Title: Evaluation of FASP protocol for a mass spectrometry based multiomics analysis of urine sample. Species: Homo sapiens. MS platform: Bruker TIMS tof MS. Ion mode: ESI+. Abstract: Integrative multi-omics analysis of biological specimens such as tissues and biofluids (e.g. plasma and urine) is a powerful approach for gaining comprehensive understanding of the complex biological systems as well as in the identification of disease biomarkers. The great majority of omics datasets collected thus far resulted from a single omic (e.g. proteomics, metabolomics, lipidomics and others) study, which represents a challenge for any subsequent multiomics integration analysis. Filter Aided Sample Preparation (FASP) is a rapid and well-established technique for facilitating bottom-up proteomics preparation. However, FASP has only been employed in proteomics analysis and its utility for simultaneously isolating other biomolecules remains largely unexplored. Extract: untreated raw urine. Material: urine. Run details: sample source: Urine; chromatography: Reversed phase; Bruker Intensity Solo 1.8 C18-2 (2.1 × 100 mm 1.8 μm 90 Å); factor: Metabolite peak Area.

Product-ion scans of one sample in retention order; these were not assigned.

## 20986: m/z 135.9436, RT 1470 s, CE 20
45.464 45
56.656 100
72.130 45
75.206 45
77.979 45
80.111 45
80.209 45
83.848 45
116.248 45
120.380 45

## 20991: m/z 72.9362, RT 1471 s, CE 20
40.261 24
47.982 24
48.008 24
55.933 100
64.525 24
68.389 24

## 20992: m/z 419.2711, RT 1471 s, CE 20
162.077 6
163.875 6
181.061 22
251.817 6
304.805 21
317.200 6
359.215 8
384.185 22
391.763 32
419.276 100

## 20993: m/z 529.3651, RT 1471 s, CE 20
45.032 56
46.977 23
90.001 23
108.970 23
113.985 23
133.083 92
143.970 100
179.948 23
186.222 23
413.826 26

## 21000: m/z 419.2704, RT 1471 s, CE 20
78.924 6
79.899 6
111.940 6
167.093 6
184.920 6
185.057 6
242.193 6
271.183 6
361.170 19
419.267 100

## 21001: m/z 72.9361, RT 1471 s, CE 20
46.495 17
55.932 100

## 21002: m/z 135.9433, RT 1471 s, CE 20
54.078 82
56.956 82
62.513 82
98.732 82
109.664 100
114.361 82
114.930 82

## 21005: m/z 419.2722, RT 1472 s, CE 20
113.074 3
124.009 3
163.167 3
165.131 3
251.889 12
281.980 3
289.098 3
340.935 12
346.916 11
419.271 100

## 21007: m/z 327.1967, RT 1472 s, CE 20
54.981 21
58.073 100
102.946 96
150.912 32
206.891 68
209.960 59
271.157 34
273.939 18
283.254 73
285.273 61

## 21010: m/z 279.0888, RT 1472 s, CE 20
55.934 71
56.942 91
71.951 59
74.951 61
117.930 52
118.937 66
128.962 55
158.972 72
159.975 82
279.090 100

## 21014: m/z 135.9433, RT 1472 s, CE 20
61.058 100
87.991 100
94.934 100
96.114 100
99.948 100
125.064 100

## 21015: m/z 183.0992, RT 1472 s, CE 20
51.959 100
71.959 50
90.117 50
125.870 50
135.016 50
138.955 50
170.071 50

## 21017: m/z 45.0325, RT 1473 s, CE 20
41.073 100

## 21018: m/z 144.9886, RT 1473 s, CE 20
40.970 100
43.018 92
57.087 18
64.980 18
87.067 18
97.015 18
113.127 18
134.136 18

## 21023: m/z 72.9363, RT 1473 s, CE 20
41.948 12
48.116 12
51.220 12
55.934 100
56.468 12

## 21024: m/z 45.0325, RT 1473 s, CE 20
40.305 100

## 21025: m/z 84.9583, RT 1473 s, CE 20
69.683 100
81.558 100

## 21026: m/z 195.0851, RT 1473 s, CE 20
43.603 100
64.011 41
67.559 41
80.395 41
93.032 41
100.332 41
103.486 41
111.303 41
117.853 41
121.602 41

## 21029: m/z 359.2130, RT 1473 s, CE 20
42.992 9
57.069 11
61.039 100
105.026 9
108.057 37
156.853 9
159.125 9
162.910 9
172.947 27
184.783 9

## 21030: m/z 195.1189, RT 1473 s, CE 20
45.032 100
54.004 15
64.091 15
79.052 87
86.973 15
93.069 15
134.176 15
159.961 15
169.835 15

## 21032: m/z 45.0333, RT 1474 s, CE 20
41.907 100

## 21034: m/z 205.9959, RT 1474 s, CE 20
56.963 100
58.925 18
65.041 75
76.872 18
169.088 18
170.114 18
190.968 18

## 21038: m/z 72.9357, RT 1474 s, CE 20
42.758 13
43.327 13
55.933 100
57.083 13
60.431 13
62.690 13
66.571 13

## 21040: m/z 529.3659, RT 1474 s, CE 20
45.033 100
85.981 14
106.112 14
120.962 14
169.983 14
186.205 14
306.768 14
316.177 71
327.801 14
442.319 38

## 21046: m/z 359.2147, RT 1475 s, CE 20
45.033 100
68.056 16
79.063 16
124.116 58
172.036 16
200.119 16
301.074 40
311.935 40
314.172 51
324.883 16

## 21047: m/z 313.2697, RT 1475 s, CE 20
74.010 28
77.979 28
101.868 28
138.821 28
143.919 28
162.073 28
165.897 100
169.103 28
175.057 28
184.920 28

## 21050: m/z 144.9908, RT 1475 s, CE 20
41.003 100
45.747 15
48.366 15
56.653 15
60.245 15
90.192 15
97.225 15
102.885 15
122.683 15

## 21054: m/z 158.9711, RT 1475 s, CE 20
43.017 38
55.936 27
56.942 100
84.094 8
91.054 8
119.112 8
134.923 8

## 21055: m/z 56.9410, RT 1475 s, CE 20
43.651 100
45.803 100
47.046 100

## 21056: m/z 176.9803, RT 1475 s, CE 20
42.070 22
43.055 25
46.905 22
116.004 22
116.975 100
174.139 22
